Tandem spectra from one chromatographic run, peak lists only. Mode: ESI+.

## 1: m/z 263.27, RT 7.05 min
<pre>
peak 104.992 9
peak 109.101 3
peak 121.101 3
peak 123.080 4
peak 123.117 3
peak 132.138 100
peak 137.096 3
peak 146.154 2
peak 203.107 3
peak 217.159 3
peak 245.118 4
peak 245.154 9
peak 245.190 4
peak 245.227 7
</pre>

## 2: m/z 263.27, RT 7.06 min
<pre>
peak 123.084 3
peak 132.163 100
peak 137.075 2
peak 146.152 2
peak 151.139 1
peak 189.183 2
peak 203.107 3
peak 205.153 3
peak 217.162 3
peak 221.097 2
peak 227.218 2
peak 235.163 1
peak 245.155 33
peak 246.142 1
</pre>

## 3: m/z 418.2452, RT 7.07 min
<pre>
peak 97.054 5
peak 99.084 11
peak 113.091 7
peak 123.018 5
peak 153.151 4
peak 155.157 5
peak 157.041 12
peak 341.243 9
peak 358.133 12
peak 367.148 5
peak 373.181 5
peak 383.173 16
peak 400.148 33
peak 401.210 100
</pre>

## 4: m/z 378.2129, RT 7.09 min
<pre>
peak 97.131 31
peak 99.130 39
peak 101.118 31
peak 111.088 29
peak 113.086 30
peak 115.148 32
peak 123.050 26
peak 141.164 21
peak 157.161 36
peak 248.200 30
peak 318.359 18
peak 343.124 18
peak 360.284 100
peak 361.283 40
</pre>

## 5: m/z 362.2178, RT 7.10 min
<pre>
peak 97.073 15
peak 99.073 19
peak 101.123 9
peak 113.155 20
peak 123.155 12
peak 132.165 6
peak 157.160 13
peak 215.202 10
peak 232.229 9
peak 260.300 6
peak 288.259 8
peak 327.267 10
peak 344.367 35
peak 345.193 100
</pre>

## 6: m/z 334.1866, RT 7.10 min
<pre>
peak 99.064 27
peak 101.127 40
peak 109.089 18
peak 115.084 18
peak 123.151 11
peak 127.135 12
peak 157.093 21
peak 169.156 14
peak 187.060 10
peak 204.214 11
peak 298.978 18
peak 306.228 8
peak 316.233 70
peak 317.243 100
</pre>

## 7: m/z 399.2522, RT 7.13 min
<pre>
peak 98.984 8
peak 101.096 13
peak 111.044 2
peak 123.042 3
peak 125.000 4
peak 143.011 20
peak 195.099 2
peak 199.073 100
peak 225.089 2
peak 243.099 4
peak 267.121 3
peak 296.296 5
peak 299.162 22
peak 381.318 2
</pre>

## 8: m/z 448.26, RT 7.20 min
<pre>
peak 99.119 20
peak 115.145 15
peak 141.115 43
peak 142.183 17
peak 157.125 18
peak 169.122 24
peak 289.047 26
peak 290.241 40
peak 318.326 27
peak 403.299 25
peak 413.289 31
peak 429.669 15
peak 430.438 39
peak 431.256 100
</pre>

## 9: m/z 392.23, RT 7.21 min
<pre>
peak 99.119 28
peak 113.134 22
peak 123.128 12
peak 149.080 18
peak 157.063 27
peak 262.202 13
peak 279.157 14
peak 280.120 20
peak 332.225 13
peak 334.327 12
peak 356.194 13
peak 357.212 36
peak 374.301 94
peak 375.162 100
</pre>

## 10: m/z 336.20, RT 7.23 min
<pre>
peak 97.033 6
peak 101.124 11
peak 123.126 15
peak 131.098 5
peak 206.252 7
peak 222.161 10
peak 248.250 8
peak 276.209 10
peak 277.148 7
peak 278.275 8
peak 300.188 9
peak 301.226 9
peak 318.185 100
peak 319.281 39
</pre>

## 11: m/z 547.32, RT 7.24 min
<pre>
peak 361.280 5
peak 417.226 20
peak 459.404 12
peak 471.326 6
peak 485.475 7
peak 487.315 14
peak 489.235 14
peak 501.368 9
peak 503.301 6
peak 511.325 13
peak 512.317 11
peak 529.327 100
peak 530.336 63
peak 538.721 6
</pre>

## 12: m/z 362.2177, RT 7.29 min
<pre>
peak 97.071 11
peak 99.115 20
peak 101.141 6
peak 111.084 10
peak 113.149 14
peak 115.068 9
peak 123.146 7
peak 157.075 12
peak 215.233 5
peak 302.296 9
peak 326.376 8
peak 327.233 6
peak 344.251 33
peak 345.167 100
</pre>

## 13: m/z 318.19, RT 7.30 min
<pre>
peak 95.111 6
peak 97.051 13
peak 99.066 22
peak 101.052 6
peak 109.119 8
peak 113.133 8
peak 125.147 5
peak 157.023 37
peak 169.078 10
peak 243.021 7
peak 283.216 8
peak 300.130 13
peak 301.125 100
peak 318.192 18
</pre>

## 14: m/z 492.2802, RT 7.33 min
<pre>
peak 111.085 11
peak 113.064 19
peak 123.056 17
peak 157.109 23
peak 362.170 43
peak 403.427 15
peak 432.191 36
peak 434.273 18
peak 447.339 13
peak 456.415 11
peak 457.226 31
peak 473.363 47
peak 474.356 95
peak 475.234 100
</pre>

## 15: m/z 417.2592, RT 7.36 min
<pre>
peak 111.152 5
peak 113.056 10
peak 127.031 4
peak 136.982 5
peak 141.120 4
peak 157.155 12
peak 169.161 5
peak 341.246 12
peak 355.278 4
peak 358.192 10
peak 373.313 5
peak 383.294 26
peak 400.299 30
peak 401.212 100
</pre>

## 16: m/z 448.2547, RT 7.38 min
<pre>
peak 99.059 19
peak 109.048 13
peak 123.027 14
peak 141.092 40
peak 142.189 20
peak 169.031 24
peak 289.281 20
peak 290.165 36
peak 318.142 26
peak 403.345 15
peak 413.202 30
peak 429.383 13
peak 430.345 41
peak 431.205 100
</pre>

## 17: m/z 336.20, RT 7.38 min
<pre>
peak 95.085 39
peak 97.065 52
peak 99.045 42
peak 109.101 33
peak 111.080 41
peak 115.075 35
peak 121.087 36
peak 121.890 31
peak 123.080 66
peak 164.107 46
peak 204.138 40
peak 222.149 34
peak 300.295 32
peak 318.209 100
</pre>

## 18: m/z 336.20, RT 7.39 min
<pre>
peak 97.118 7
peak 111.095 6
peak 113.075 10
peak 137.158 6
peak 222.262 7
peak 248.215 8
peak 276.194 12
peak 278.187 9
peak 290.092 8
peak 294.087 6
peak 300.349 8
peak 301.196 12
peak 318.165 100
peak 319.220 38
</pre>

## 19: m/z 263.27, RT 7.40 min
<pre>
peak 104.992 9
peak 109.101 3
peak 121.101 2
peak 123.080 4
peak 132.138 100
peak 137.096 4
peak 146.154 2
peak 203.107 4
peak 217.122 2
peak 217.160 3
peak 245.117 4
peak 245.154 8
peak 245.191 3
peak 245.227 5
</pre>

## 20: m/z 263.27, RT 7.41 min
<pre>
peak 123.115 3
peak 132.120 100
peak 135.174 2
peak 146.132 4
peak 151.096 2
peak 167.167 2
peak 203.215 3
peak 205.159 3
peak 217.144 3
peak 221.183 2
peak 227.192 3
peak 235.239 2
peak 245.202 34
peak 246.261 2
</pre>

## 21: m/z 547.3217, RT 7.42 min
<pre>
peak 417.191 17
peak 459.323 18
peak 471.226 6
peak 473.315 6
peak 485.375 11
peak 487.358 19
peak 489.314 14
peak 501.492 8
peak 503.435 9
peak 511.500 9
peak 512.390 9
peak 528.519 8
peak 529.449 100
peak 530.389 67
</pre>

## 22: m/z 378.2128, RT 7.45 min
<pre>
peak 97.132 58
peak 101.092 31
peak 109.141 14
peak 113.131 46
peak 123.115 50
peak 124.873 17
peak 157.120 41
peak 171.129 22
peak 231.214 20
peak 248.205 28
peak 318.294 20
peak 343.140 24
peak 360.262 91
peak 361.166 100
</pre>

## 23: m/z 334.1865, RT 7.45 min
<pre>
peak 97.064 100
peak 99.044 91
peak 101.060 90
peak 101.070 37
peak 113.060 78
peak 115.075 62
peak 123.080 60
peak 131.070 77
peak 137.096 37
peak 149.060 47
peak 169.086 76
peak 215.128 45
peak 274.179 43
peak 316.191 34
</pre>

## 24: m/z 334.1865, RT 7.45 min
<pre>
peak 97.127 30
peak 99.071 14
peak 101.091 14
peak 111.023 13
peak 113.041 16
peak 115.133 16
peak 123.112 14
peak 157.031 18
peak 167.177 16
peak 169.216 26
peak 274.243 12
peak 299.129 15
peak 316.135 75
peak 317.212 100
</pre>

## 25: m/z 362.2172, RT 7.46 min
<pre>
peak 97.087 13
peak 99.082 17
peak 101.104 9
peak 111.134 6
peak 113.038 15
peak 157.115 13
peak 181.130 5
peak 232.234 7
peak 285.131 6
peak 295.304 7
peak 302.282 5
peak 327.261 8
peak 344.276 27
peak 345.188 100
</pre>

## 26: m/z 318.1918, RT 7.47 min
<pre>
peak 97.073 13
peak 99.029 20
peak 109.092 7
peak 113.124 7
peak 115.087 6
peak 125.141 5
peak 127.143 4
peak 155.128 6
peak 157.025 37
peak 169.029 7
peak 183.210 5
peak 243.024 5
peak 283.008 9
peak 301.198 100
</pre>

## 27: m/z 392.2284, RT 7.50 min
<pre>
peak 97.049 17
peak 99.011 20
peak 113.027 24
peak 123.064 17
peak 149.076 21
peak 157.126 17
peak 167.100 15
peak 262.157 16
peak 280.181 15
peak 332.154 15
peak 356.173 13
peak 357.153 25
peak 374.143 100
peak 375.134 89
</pre>

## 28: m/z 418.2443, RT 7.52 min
<pre>
peak 109.133 5
peak 127.123 6
peak 275.095 8
peak 319.272 7
peak 331.412 18
peak 345.165 6
peak 359.247 18
peak 361.217 9
peak 363.181 34
peak 373.275 8
peak 383.248 14
peak 384.263 10
peak 401.317 100
peak 402.229 22
</pre>

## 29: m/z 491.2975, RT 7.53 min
<pre>
peak 113.067 13
peak 115.098 12
peak 123.010 22
peak 362.230 35
peak 403.434 12
peak 432.272 25
peak 434.366 9
peak 446.283 15
peak 447.360 21
peak 457.279 37
peak 473.282 20
peak 474.339 100
peak 475.270 88
peak 483.743 22
</pre>

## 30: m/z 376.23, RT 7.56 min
<pre>
peak 97.063 17
peak 99.025 36
peak 111.085 8
peak 113.143 11
peak 115.008 7
peak 123.028 6
peak 125.076 6
peak 141.016 6
peak 157.011 52
peak 169.060 9
peak 299.170 9
peak 316.177 9
peak 341.069 41
peak 359.176 100
</pre>

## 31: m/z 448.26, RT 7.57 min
<pre>
peak 115.097 16
peak 141.123 53
peak 157.135 23
peak 169.178 34
peak 289.237 38
peak 290.200 49
peak 307.283 15
peak 318.246 30
peak 403.383 20
peak 413.318 27
peak 430.491 89
peak 431.224 100
peak 432.170 18
peak 439.905 15
</pre>

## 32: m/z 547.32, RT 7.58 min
<pre>
peak 417.200 15
peak 433.353 5
peak 447.330 5
peak 459.163 13
peak 473.319 5
peak 485.451 5
peak 487.187 25
peak 489.350 14
peak 501.483 6
peak 503.302 10
peak 511.423 10
peak 512.388 9
peak 529.329 100
peak 530.300 56
</pre>

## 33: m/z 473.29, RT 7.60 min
<pre>
peak 255.152 9
peak 283.000 9
peak 343.191 21
peak 385.286 13
peak 399.239 11
peak 413.258 25
peak 415.200 16
peak 417.274 15
peak 427.392 11
peak 437.230 17
peak 438.270 18
peak 454.434 14
peak 455.319 100
peak 456.202 57
</pre>

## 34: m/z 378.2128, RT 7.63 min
<pre>
peak 97.125 32
peak 98.993 46
peak 101.032 21
peak 111.124 22
peak 115.030 33
peak 123.062 26
peak 141.036 20
peak 142.067 14
peak 157.021 40
peak 248.207 28
peak 342.280 15
peak 343.252 15
peak 360.275 100
peak 361.227 49
</pre>

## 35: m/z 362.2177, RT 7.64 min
<pre>
peak 97.095 14
peak 98.986 14
peak 101.081 9
peak 111.084 9
peak 113.043 15
peak 115.153 9
peak 123.109 7
peak 137.116 5
peak 157.054 13
peak 215.150 5
peak 232.045 10
peak 285.193 5
peak 327.191 11
peak 345.195 100
</pre>

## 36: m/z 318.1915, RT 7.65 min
<pre>
peak 95.100 5
peak 97.048 11
peak 99.018 17
peak 101.051 6
peak 109.056 6
peak 111.062 4
peak 113.051 10
peak 115.036 6
peak 125.081 5
peak 157.026 31
peak 169.090 8
peak 242.949 6
peak 283.207 6
peak 301.025 100
</pre>

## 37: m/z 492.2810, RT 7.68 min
<pre>
peak 111.068 13
peak 113.146 13
peak 123.115 15
peak 362.262 40
peak 403.430 13
peak 432.061 33
peak 434.297 17
peak 447.446 14
peak 456.382 17
peak 457.344 28
peak 473.419 32
peak 474.445 100
peak 475.286 79
peak 483.743 19
</pre>

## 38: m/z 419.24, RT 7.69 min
<pre>
peak 127.143 6
peak 275.162 11
peak 293.248 7
peak 307.122 5
peak 331.333 11
peak 359.184 17
peak 361.278 13
peak 363.232 35
peak 373.307 7
peak 377.284 5
peak 383.248 10
peak 384.284 6
peak 401.266 100
peak 402.238 24
</pre>

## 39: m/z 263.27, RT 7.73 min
<pre>
peak 104.992 9
peak 109.101 2
peak 121.101 2
peak 123.081 4
peak 132.139 100
peak 137.097 3
peak 203.107 2
peak 205.123 2
peak 217.123 3
peak 217.160 4
peak 245.117 4
peak 245.154 8
peak 245.191 4
peak 245.227 6
</pre>

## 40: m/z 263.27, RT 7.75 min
<pre>
peak 132.117 100
peak 146.162 3
peak 151.037 2
peak 163.157 1
peak 167.120 2
peak 175.207 1
peak 203.102 2
peak 205.249 3
peak 217.175 4
peak 221.163 2
peak 227.153 2
peak 235.144 1
peak 245.129 30
peak 246.047 1
</pre>

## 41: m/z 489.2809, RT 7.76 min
<pre>
peak 359.205 12
peak 377.305 7
peak 401.383 14
peak 412.273 8
peak 429.307 14
peak 431.239 16
peak 443.355 10
peak 445.257 10
peak 453.395 14
peak 454.354 8
peak 471.388 100
peak 472.350 50
peak 480.778 44
peak 481.391 10
</pre>

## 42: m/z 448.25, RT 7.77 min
<pre>
peak 99.057 21
peak 115.102 12
peak 123.048 17
peak 141.069 44
peak 142.188 17
peak 157.167 12
peak 169.096 23
peak 289.258 35
peak 290.265 43
peak 318.272 32
peak 403.279 14
peak 413.154 43
peak 429.790 19
peak 431.255 100
</pre>

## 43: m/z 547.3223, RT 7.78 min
<pre>
peak 359.298 6
peak 417.224 24
peak 459.367 20
peak 473.299 7
peak 485.430 9
peak 487.334 19
peak 489.300 11
peak 501.524 10
peak 503.519 7
peak 511.613 10
peak 512.312 11
peak 528.612 10
peak 529.437 100
peak 530.349 52
</pre>

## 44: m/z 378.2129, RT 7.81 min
<pre>
peak 95.119 19
peak 99.024 76
peak 111.139 19
peak 113.086 26
peak 115.153 42
peak 123.003 41
peak 141.141 23
peak 157.096 47
peak 195.213 18
peak 248.141 56
peak 318.219 19
peak 343.286 23
peak 360.223 100
peak 361.209 84
</pre>

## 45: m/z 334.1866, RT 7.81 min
<pre>
peak 97.097 35
peak 99.113 28
peak 101.056 34
peak 109.122 20
peak 113.117 28
peak 131.112 13
peak 149.054 16
peak 155.166 15
peak 157.118 23
peak 169.158 19
peak 171.121 26
peak 299.136 28
peak 316.363 60
peak 317.202 100
</pre>

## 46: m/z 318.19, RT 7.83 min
<pre>
peak 97.082 14
peak 99.074 20
peak 101.070 5
peak 109.071 6
peak 113.049 8
peak 115.069 6
peak 125.001 6
peak 141.177 5
peak 155.162 5
peak 157.061 33
peak 169.183 9
peak 243.156 8
peak 283.247 9
peak 301.167 100
</pre>

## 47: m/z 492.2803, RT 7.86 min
<pre>
peak 111.096 11
peak 123.090 14
peak 157.111 15
peak 362.125 23
peak 403.244 15
peak 404.290 10
peak 432.253 27
peak 447.297 10
peak 457.214 24
peak 473.387 34
peak 474.321 76
peak 475.225 67
peak 483.664 13
peak 492.280 100
</pre>

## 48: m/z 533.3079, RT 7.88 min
<pre>
peak 255.221 6
peak 375.337 6
peak 403.211 19
peak 445.254 15
peak 457.329 8
peak 459.291 6
peak 473.237 31
peak 475.185 16
peak 487.490 12
peak 497.440 13
peak 498.341 12
peak 515.331 100
peak 516.333 33
peak 524.829 47
</pre>

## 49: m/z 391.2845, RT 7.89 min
<pre>
peak 111.135 6
peak 113.052 11
peak 115.092 8
peak 149.031 11
peak 157.050 10
peak 167.154 8
peak 279.212 9
peak 280.286 12
peak 332.223 8
peak 346.419 7
peak 357.217 12
peak 374.334 49
peak 375.187 54
peak 391.287 100
</pre>

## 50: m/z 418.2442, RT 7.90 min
<pre>
peak 123.132 6
peak 127.157 5
peak 275.231 9
peak 293.241 6
peak 319.232 6
peak 331.265 9
peak 345.162 6
peak 359.186 13
peak 361.199 12
peak 363.253 18
peak 373.320 7
peak 383.185 13
peak 401.270 100
peak 402.234 24
</pre>

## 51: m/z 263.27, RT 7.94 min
<pre>
peak 104.992 9
peak 109.101 4
peak 121.101 3
peak 123.081 4
peak 123.117 3
peak 132.138 100
peak 137.096 4
peak 203.107 3
peak 217.122 3
peak 217.159 3
peak 245.117 3
peak 245.153 8
peak 245.190 3
peak 245.227 5
</pre>

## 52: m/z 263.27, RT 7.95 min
<pre>
peak 123.152 2
peak 132.141 100
peak 135.090 1
peak 151.183 2
peak 167.174 2
peak 187.153 1
peak 203.083 3
peak 205.119 2
peak 217.221 3
peak 221.113 2
peak 227.114 2
peak 235.224 2
peak 245.167 30
peak 246.137 2
</pre>

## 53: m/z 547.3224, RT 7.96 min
<pre>
peak 417.341 21
peak 435.339 6
peak 459.309 12
peak 485.398 7
peak 487.181 19
peak 489.156 17
peak 501.491 11
peak 503.381 8
peak 511.568 14
peak 512.384 9
peak 528.788 16
peak 529.438 100
peak 530.331 50
peak 538.322 8
</pre>

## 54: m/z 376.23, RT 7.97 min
<pre>
peak 99.042 35
peak 101.103 5
peak 113.154 7
peak 115.037 6
peak 127.116 5
peak 141.136 4
peak 157.067 53
peak 169.133 6
peak 246.266 5
peak 299.260 9
peak 316.342 7
peak 341.298 26
peak 358.389 27
peak 359.218 100
</pre>

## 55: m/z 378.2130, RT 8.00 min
<pre>
peak 97.109 57
peak 99.094 49
peak 101.141 30
peak 111.108 21
peak 113.077 26
peak 115.143 25
peak 123.088 34
peak 141.120 21
peak 157.093 44
peak 195.208 27
peak 248.256 26
peak 318.186 22
peak 360.293 75
peak 361.207 100
</pre>

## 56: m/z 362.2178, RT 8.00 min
<pre>
peak 95.134 8
peak 97.104 22
peak 99.124 17
peak 101.078 8
peak 111.070 9
peak 113.103 19
peak 115.085 9
peak 123.095 9
peak 157.079 20
peak 284.962 8
peak 302.033 12
peak 327.167 11
peak 344.192 29
peak 345.165 100
</pre>

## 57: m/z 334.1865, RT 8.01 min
<pre>
peak 97.061 28
peak 99.129 17
peak 101.101 36
peak 111.124 22
peak 113.015 24
peak 115.089 32
peak 123.112 18
peak 149.151 24
peak 166.974 23
peak 169.139 37
peak 171.102 28
peak 299.085 28
peak 316.224 85
peak 317.236 100
</pre>

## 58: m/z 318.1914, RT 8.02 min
<pre>
peak 95.054 6
peak 97.076 15
peak 99.040 20
peak 101.072 8
peak 109.088 7
peak 113.042 8
peak 115.135 8
peak 127.128 6
peak 157.157 37
peak 169.213 12
peak 242.887 6
peak 283.205 9
peak 300.135 11
peak 301.150 100
</pre>

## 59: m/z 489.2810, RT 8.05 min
<pre>
peak 359.147 9
peak 389.317 8
peak 391.185 7
peak 401.282 9
peak 429.296 14
peak 431.365 16
peak 433.270 8
peak 443.413 13
peak 445.248 9
peak 453.543 9
peak 454.345 10
peak 471.300 100
peak 472.315 43
peak 480.827 44
</pre>

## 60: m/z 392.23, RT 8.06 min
<pre>
peak 97.095 19
peak 99.034 21
peak 113.061 29
peak 115.121 16
peak 123.146 13
peak 149.014 14
peak 157.096 19
peak 280.118 21
peak 332.090 18
peak 356.362 14
peak 357.295 23
peak 373.420 12
peak 374.334 66
peak 375.185 100
</pre>

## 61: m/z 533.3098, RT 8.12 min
<pre>
peak 343.225 7
peak 401.249 6
peak 403.349 17
peak 445.376 17
peak 473.257 35
peak 475.221 18
peak 487.495 6
peak 489.426 9
peak 497.311 15
peak 498.296 11
peak 514.588 12
peak 515.445 100
peak 516.346 31
peak 524.828 38
</pre>

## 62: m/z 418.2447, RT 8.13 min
<pre>
peak 123.044 9
peak 275.242 6
peak 293.317 5
peak 331.357 7
peak 345.291 5
peak 359.174 15
peak 361.245 13
peak 363.234 22
peak 373.381 14
peak 375.231 11
peak 377.230 5
peak 383.271 11
peak 401.313 100
peak 402.184 27
</pre>

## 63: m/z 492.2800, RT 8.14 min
<pre>
peak 111.061 18
peak 113.108 16
peak 123.118 27
peak 157.187 17
peak 362.262 47
peak 404.350 21
peak 432.355 47
peak 434.472 14
peak 447.470 19
peak 457.300 46
peak 473.484 44
peak 474.446 100
peak 475.286 92
peak 483.563 14
</pre>

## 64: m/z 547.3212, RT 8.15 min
<pre>
peak 357.239 7
peak 401.281 7
peak 417.194 24
peak 459.371 17
peak 471.345 8
peak 487.327 25
peak 489.226 17
peak 501.288 9
peak 503.355 12
peak 511.361 11
peak 512.373 12
peak 528.283 11
peak 529.358 100
peak 530.315 62
</pre>

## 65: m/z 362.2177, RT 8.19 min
<pre>
peak 95.113 5
peak 99.096 17
peak 113.058 16
peak 115.062 7
peak 123.148 10
peak 133.162 5
peak 157.107 8
peak 232.192 8
peak 243.294 4
peak 295.239 5
peak 302.208 6
peak 327.263 8
peak 344.304 26
peak 345.202 100
</pre>

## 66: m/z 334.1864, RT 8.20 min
<pre>
peak 95.129 10
peak 99.116 21
peak 109.056 13
peak 115.133 21
peak 131.063 13
peak 149.102 10
peak 157.091 16
peak 169.130 34
peak 171.021 14
peak 215.173 9
peak 243.148 11
peak 299.151 15
peak 316.308 66
peak 317.121 100
</pre>

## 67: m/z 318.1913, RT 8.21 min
<pre>
peak 97.070 11
peak 99.058 21
peak 101.076 5
peak 111.149 5
peak 113.071 8
peak 115.156 6
peak 123.104 6
peak 126.995 7
peak 157.048 34
peak 169.074 10
peak 243.086 7
peak 283.102 10
peak 300.301 16
peak 301.155 100
</pre>

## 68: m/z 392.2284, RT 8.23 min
<pre>
peak 97.081 18
peak 99.107 24
peak 113.136 26
peak 115.099 13
peak 123.124 15
peak 149.047 22
peak 157.106 15
peak 262.265 15
peak 280.179 19
peak 332.338 19
peak 356.300 13
peak 357.222 29
peak 374.288 97
peak 375.170 100
</pre>

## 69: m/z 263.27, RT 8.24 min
<pre>
peak 104.992 9
peak 109.101 2
peak 123.081 3
peak 123.117 2
peak 132.139 100
peak 135.117 2
peak 137.097 3
peak 203.107 3
peak 217.123 2
peak 217.159 2
peak 245.117 3
peak 245.154 7
peak 245.191 2
peak 245.227 4
</pre>

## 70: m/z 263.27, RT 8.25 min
<pre>
peak 132.131 100
peak 146.159 2
peak 149.165 1
peak 151.173 1
peak 153.102 1
peak 167.165 2
peak 175.191 1
peak 203.177 3
peak 205.147 4
peak 217.200 4
peak 221.200 2
peak 227.201 2
peak 235.171 2
peak 245.176 30
</pre>

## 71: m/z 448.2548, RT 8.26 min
<pre>
peak 99.054 25
peak 109.067 15
peak 115.095 21
peak 141.115 39
peak 142.163 14
peak 157.085 18
peak 169.066 21
peak 289.132 17
peak 290.214 33
peak 308.257 14
peak 318.271 31
peak 413.205 27
peak 430.364 45
peak 431.246 100
</pre>

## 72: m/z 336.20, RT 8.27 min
<pre>
peak 101.082 6
peak 115.139 6
peak 123.106 5
peak 131.079 4
peak 137.137 4
peak 164.114 4
peak 248.098 8
peak 276.047 9
peak 290.162 5
peak 300.159 5
peak 301.248 8
peak 318.193 53
peak 319.232 29
peak 336.200 100
</pre>

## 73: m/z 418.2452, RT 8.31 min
<pre>
peak 123.059 8
peak 275.184 13
peak 293.020 6
peak 305.056 7
peak 319.120 6
peak 331.241 6
peak 359.247 13
peak 361.270 10
peak 363.157 20
peak 373.457 6
peak 377.284 6
peak 383.301 10
peak 401.285 100
peak 402.206 33
</pre>

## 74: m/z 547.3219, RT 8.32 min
<pre>
peak 417.322 23
peak 433.338 8
peak 445.274 7
peak 447.379 8
peak 459.290 16
peak 485.275 8
peak 487.250 22
peak 489.325 15
peak 503.362 14
peak 511.338 13
peak 512.288 12
peak 529.252 100
peak 530.260 63
peak 538.638 7
</pre>

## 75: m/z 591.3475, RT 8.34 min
<pre>
peak 461.277 40
peak 491.464 11
peak 503.355 14
peak 517.093 9
peak 529.412 9
peak 531.300 35
peak 533.323 38
peak 545.418 11
peak 547.288 10
peak 555.473 13
peak 556.347 15
peak 572.772 16
peak 573.471 100
peak 574.384 53
</pre>

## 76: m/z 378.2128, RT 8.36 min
<pre>
peak 99.135 86
peak 101.122 36
peak 111.099 17
peak 113.088 35
peak 115.120 43
peak 123.073 40
peak 157.146 40
peak 195.106 16
peak 248.259 46
peak 318.095 12
peak 320.238 12
peak 343.184 18
peak 360.391 100
peak 361.317 85
</pre>

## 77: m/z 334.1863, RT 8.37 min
<pre>
peak 97.121 22
peak 101.132 31
peak 109.143 13
peak 112.996 18
peak 115.078 28
peak 151.168 14
peak 157.102 18
peak 171.053 26
peak 215.254 14
peak 257.135 13
peak 274.145 17
peak 299.107 19
peak 316.240 53
peak 317.143 100
</pre>

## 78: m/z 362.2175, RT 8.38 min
<pre>
peak 97.134 14
peak 99.094 23
peak 101.098 11
peak 113.073 12
peak 115.112 9
peak 139.170 5
peak 141.124 5
peak 157.129 15
peak 232.180 5
peak 285.185 5
peak 302.190 11
peak 327.123 6
peak 344.356 28
peak 345.154 100
</pre>

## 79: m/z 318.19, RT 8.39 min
<pre>
peak 97.063 15
peak 99.040 24
peak 101.131 6
peak 109.041 5
peak 111.068 6
peak 113.046 10
peak 115.021 6
peak 127.035 6
peak 155.109 5
peak 157.067 40
peak 169.186 12
peak 243.112 7
peak 283.126 11
peak 301.167 100
</pre>

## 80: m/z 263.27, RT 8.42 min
<pre>
peak 104.992 10
peak 109.101 3
peak 123.080 4
peak 123.117 2
peak 132.138 100
peak 137.097 3
peak 203.107 2
peak 205.122 2
peak 217.159 3
peak 227.144 2
peak 245.118 5
peak 245.154 7
peak 245.190 3
peak 245.226 5
</pre>

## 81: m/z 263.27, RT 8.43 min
<pre>
peak 109.131 1
peak 123.107 2
peak 132.152 100
peak 151.109 2
peak 167.113 1
peak 189.234 1
peak 203.182 3
peak 205.201 3
peak 217.238 4
peak 221.203 2
peak 227.131 3
peak 235.210 2
peak 245.158 28
peak 246.151 3
</pre>

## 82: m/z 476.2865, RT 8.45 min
<pre>
peak 347.228 9
peak 363.191 9
peak 377.274 11
peak 389.315 12
peak 415.319 7
peak 417.213 21
peak 419.190 15
peak 421.281 7
peak 431.415 9
peak 441.312 10
peak 442.210 12
peak 459.342 100
peak 460.325 52
peak 469.121 7
</pre>

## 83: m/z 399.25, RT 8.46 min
<pre>
peak 199.082 14
peak 255.142 2
peak 267.066 1
peak 269.213 1
peak 299.197 100
peak 311.159 2
peak 339.143 2
peak 353.372 2
peak 381.221 8
</pre>

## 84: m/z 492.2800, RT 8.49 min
<pre>
peak 113.078 15
peak 123.093 12
peak 157.024 12
peak 362.209 35
peak 415.266 14
peak 432.148 38
peak 434.424 15
peak 447.429 27
peak 456.193 14
peak 457.314 33
peak 473.401 20
peak 474.405 100
peak 475.245 86
peak 483.952 24
</pre>

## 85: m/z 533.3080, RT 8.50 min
<pre>
peak 255.224 8
peak 403.261 22
peak 445.258 22
peak 473.178 31
peak 475.329 26
peak 487.338 11
peak 489.323 13
peak 497.456 20
peak 498.384 15
peak 514.596 12
peak 515.415 100
peak 516.300 38
peak 521.917 12
peak 524.757 46
</pre>

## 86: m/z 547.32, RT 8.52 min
<pre>
peak 417.189 31
peak 453.319 7
peak 459.230 18
peak 471.282 9
peak 473.237 9
peak 487.274 26
peak 489.367 19
peak 501.365 8
peak 503.331 12
peak 511.359 20
peak 512.202 13
peak 528.665 15
peak 529.382 100
peak 530.255 53
</pre>

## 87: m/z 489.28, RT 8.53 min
<pre>
peak 359.264 13
peak 401.315 14
peak 429.308 19
peak 431.181 17
peak 443.364 11
peak 445.336 10
peak 453.354 14
peak 454.328 8
peak 470.697 11
peak 471.417 100
peak 472.319 43
peak 474.653 7
peak 480.880 54
peak 483.539 9
</pre>

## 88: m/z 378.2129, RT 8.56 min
<pre>
peak 97.127 36
peak 99.066 44
peak 101.080 22
peak 111.120 18
peak 113.023 26
peak 115.062 34
peak 123.162 23
peak 141.085 30
peak 157.017 27
peak 248.085 27
peak 318.173 13
peak 343.245 20
peak 360.188 100
peak 361.229 68
</pre>

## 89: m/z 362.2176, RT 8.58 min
<pre>
peak 97.127 15
peak 99.066 26
peak 111.151 6
peak 113.112 9
peak 115.086 14
peak 123.083 12
peak 137.123 6
peak 157.126 13
peak 215.077 5
peak 232.221 6
peak 302.195 5
peak 327.263 14
peak 344.175 36
peak 345.151 100
</pre>

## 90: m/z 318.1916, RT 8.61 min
<pre>
peak 95.105 5
peak 97.088 10
peak 99.060 17
peak 101.063 6
peak 109.054 6
peak 113.033 9
peak 115.128 7
peak 127.057 6
peak 157.033 36
peak 169.025 9
peak 183.189 5
peak 243.039 6
peak 283.134 10
peak 301.142 100
</pre>

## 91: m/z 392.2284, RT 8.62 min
<pre>
peak 97.090 23
peak 99.045 24
peak 111.097 11
peak 113.015 30
peak 123.079 10
peak 148.954 14
peak 157.105 18
peak 262.066 10
peak 279.223 16
peak 280.185 15
peak 332.229 13
peak 357.150 31
peak 374.271 92
peak 375.158 100
</pre>

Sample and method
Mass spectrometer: LTQ Velos ETD
Run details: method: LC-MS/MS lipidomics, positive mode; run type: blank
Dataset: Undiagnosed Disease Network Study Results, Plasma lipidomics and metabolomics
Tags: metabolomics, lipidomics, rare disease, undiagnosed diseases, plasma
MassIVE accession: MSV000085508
